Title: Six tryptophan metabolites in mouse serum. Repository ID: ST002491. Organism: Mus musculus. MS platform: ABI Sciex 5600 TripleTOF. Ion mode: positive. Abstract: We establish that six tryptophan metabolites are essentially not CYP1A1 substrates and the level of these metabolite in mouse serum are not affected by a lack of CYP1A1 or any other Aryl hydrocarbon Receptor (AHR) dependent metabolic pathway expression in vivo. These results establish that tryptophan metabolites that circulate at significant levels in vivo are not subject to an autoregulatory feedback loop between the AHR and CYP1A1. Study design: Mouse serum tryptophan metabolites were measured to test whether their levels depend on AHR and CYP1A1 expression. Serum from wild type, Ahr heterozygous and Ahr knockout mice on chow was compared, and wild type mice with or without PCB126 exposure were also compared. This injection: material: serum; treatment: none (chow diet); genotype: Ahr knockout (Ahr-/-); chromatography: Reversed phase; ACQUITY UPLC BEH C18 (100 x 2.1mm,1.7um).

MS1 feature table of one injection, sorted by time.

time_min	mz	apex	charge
13.73	653.3544	1.1e3	-
13.73	353.1596	8.4e2	-
13.73	745.5575	7.5e2	-
13.77	397.3327	7.5e2	-
13.77	760.5777	7.3e2	-
13.86	507.3646	6.6e2	-
13.90	662.4293	7.5e2	-
13.99	648.9357	1.3e3	-
13.99	593.9133	1.2e3	-
13.99	791.6283	1.2e3	-
14.03	574.8873	1.1e3	-
14.03	124.0868	6.6e2	-
14.07	870.5834	6.1e2	-
14.07	626.9162	5.2e2	-
14.12	702.4415	1.1e3	-
14.12	240.0995	9.5e2	-
14.16	682.4352	1.1e3	-
14.16	768.5861	1.1e3	-
14.16	586.3124	1.1e3	-
14.16	313.1668	9.6e2	-
14.16	661.3097	6.5e2	-
14.20	511.3109	1.2e3	-
14.20	818.5942	1.2e3	-
14.20	840.6397	1.2e3	-
14.20	748.5813	1.1e3	-
14.20	397.1848	1.0e3	-
14.20	391.2856	1.0e3	-
14.20	717.5536	9.7e2	-
14.20	820.8838	9.6e2	-
14.20	614.4219	9.4e2	2
14.20	823.6037	8.8e2	-
14.20	760.5880	8.5e2	-
14.20	603.5333	8.2e2	-
14.20	249.1835	7.9e2	-
14.20	832.5791	6.9e2	-
14.25	781.5292	1.1e3	-
14.25	647.4298	6.4e2	-
14.29	971.6488	1.3e3	-
14.29	863.6425	8.6e2	-
14.29	670.4386	7.6e2	-
14.29	391.8325	6.3e2	-
14.33	580.3618	1.1e3	-
14.38	534.3527	1.2e3	-
14.38	928.6290	8.9e2	-
14.42	612.4126	1.2e3	-
14.42	614.8883	1.1e3	-
14.42	406.3410	1.0e3	-
14.42	846.5482	9.6e2	-
14.42	651.4075	7.5e2	-
14.42	614.3910	7.2e2	-
14.46	706.9738	1.2e3	-
14.46	494.8449	8.7e2	-
14.46	603.3931	8.1e2	-
14.46	581.8908	6.5e2	-
14.51	469.2916	8.5e2	-
14.51	777.5588	6.9e2	-
14.59	688.4368	7.7e2	-
14.59	695.9468	5.9e2	-
14.63	429.2977	1.3e3	-
14.63	515.3530	1.0e3	-
14.63	704.4521	6.7e2	-
14.63	897.1140	5.7e2	-
14.63	772.5540	5.3e2	-
14.68	400.3363	1.2e3	-
14.68	804.5151	9.3e2	-
14.68	435.2754	9.1e2	-
14.68	571.3699	7.0e2	-
14.68	85.9399	4.1e2	-
14.72	606.3796	1.2e3	-
14.72	526.3391	1.1e3	-
14.72	833.6492	1.0e3	-
14.72	507.3564	1.0e3	-
14.72	736.4937	9.9e2	-
14.72	730.5728	9.8e2	-
14.72	333.2783	9.5e2	-
14.72	610.4058	6.9e2	-
14.76	618.9216	1.2e3	2
14.76	713.9828	1.2e3	2
14.76	738.4708	7.8e2	-
14.76	321.2394	7.5e2	-
14.76	588.3946	6.3e2	-
14.76	319.2241	4.9e2	-
14.76	297.2421	4.8e2	-
14.76	687.4918	4.1e2	-
14.76	632.9339	3.7e2	-
14.81	305.2470	1.2e3	-
14.81	596.9098	8.5e2	2
14.81	782.5722	5.9e2	-
14.81	431.2798	5.0e2	-
14.81	705.9741	2.6e2	-
14.85	716.4590	7.5e2	-
14.85	809.0417	3.1e2	-
14.89	694.4507	9.6e2	2
14.89	577.3733	6.0e2	-
14.94	599.3882	1.2e3	2
14.94	691.9682	8.8e2	2
14.94	349.2737	7.5e2	-
14.94	620.3940	7.5e2	-
14.94	281.2473	5.2e2	-
14.94	267.2682	4.9e2	-
14.94	705.4674	3.6e2	-
14.94	588.8989	3.4e2	-
14.98	672.4340	7.3e2	2
14.98	720.4788	7.1e2	-
14.98	690.4396	5.6e2	-
14.98	884.6127	4.9e2	-
14.98	678.4373	4.8e2	-
14.98	787.0318	4.8e2	2
14.98	397.2247	4.5e2	-
14.98	563.9047	3.9e2	-
14.98	542.3213	3.8e2	-
14.98	566.8896	3.5e2	-
14.98	934.5229	3.3e2	-
14.98	365.2678	3.2e2	-
15.02	862.6290	1.2e3	1
15.02	397.3824	1.1e3	1
15.02	842.6006	1.1e3	1
15.02	670.4551	9.8e2	-
15.02	794.6015	9.7e2	-
15.02	800.5598	9.3e2	1
15.02	574.8963	7.5e2	2
15.02	531.2570	7.2e2	-
15.02	878.5869	7.1e2	-
15.02	651.4283	6.6e2	-
15.02	859.6000	5.4e2	-
15.02	654.4307	5.4e2	-
15.02	849.6204	5.0e2	-
15.02	714.9799	4.8e2	-
15.02	810.0382	4.4e2	-
15.02	213.1092	4.3e2	-
15.02	729.5620	3.8e2	-
15.02	789.5116	3.7e2	-
15.02	604.5397	3.3e2	-
15.02	605.5455	3.2e2	-
15.02	798.5511	2.6e2	-
15.07	764.6066	1.3e3	-
15.07	860.6108	1.2e3	1
15.07	827.6336	8.6e2	-
15.07	717.5627	7.1e2	-
15.07	669.9541	6.8e2	-
15.07	685.4362	6.3e2	-
15.07	686.9003	5.1e2	-
15.07	335.1238	4.2e2	-
15.07	814.6848	3.8e2	-
15.11	818.5978	1.2e3	1
15.11	758.5683	1.1e3	-
15.11	823.6332	1.0e3	-
15.11	798.6299	7.9e2	-
15.11	618.4236	7.1e2	-
15.11	324.2898	5.2e2	-
15.11	846.5961	4.9e2	-
15.11	745.4811	4.8e2	-
15.11	803.6223	4.5e2	-
15.11	213.1843	4.3e2	-
15.11	767.4929	3.5e2	2
15.11	812.0230	2.9e2	-
15.11	185.1539	2.7e2	-
15.11	78.9986	2.4e2	-
15.15	247.2423	1.1e3	-
15.15	776.5568	8.7e2	-
15.15	925.7062	7.1e2	-
15.15	648.4442	6.9e2	-
15.15	661.5328	6.8e2	-
15.15	928.7229	6.1e2	-
15.15	900.7020	5.6e2	1
15.15	566.3791	5.5e2	-
15.15	854.6260	5.3e2	-
15.15	752.5588	5.1e2	-
15.15	354.1847	4.8e2	-
15.15	759.6094	4.2e2	-
15.15	480.1339	4.2e2	-
15.15	321.2097	3.0e2	-
15.20	858.5972	8.5e2	-
15.20	848.6192	8.1e2	-
15.20	742.9992	5.3e2	2
15.20	833.5829	4.4e2	-
15.20	689.4919	3.8e2	-
15.20	734.4989	3.6e2	-
15.20	662.3124	2.5e2	-
15.24	745.5933	6.0e2	-
15.24	687.5505	5.8e2	-
15.24	687.4997	5.7e2	-
15.24	650.9249	5.6e2	-
15.24	899.6914	5.4e2	-
15.24	643.5261	5.2e2	-
15.24	552.8822	5.1e2	-
15.24	555.3609	4.6e2	-
15.24	399.2504	4.4e2	-
15.24	530.8690	3.9e2	-
15.24	217.1047	2.3e2	-
15.28	533.3545	9.5e2	-
15.28	647.9439	6.5e2	-
15.28	820.8839	6.3e2	-
15.28	625.9290	6.1e2	2
15.28	716.4497	5.4e2	-
15.28	838.5533	5.4e2	-
15.28	531.3693	5.4e2	-
15.28	443.3344	5.2e2	-
15.28	911.5269	4.9e2	-
15.28	479.3325	3.4e2	-
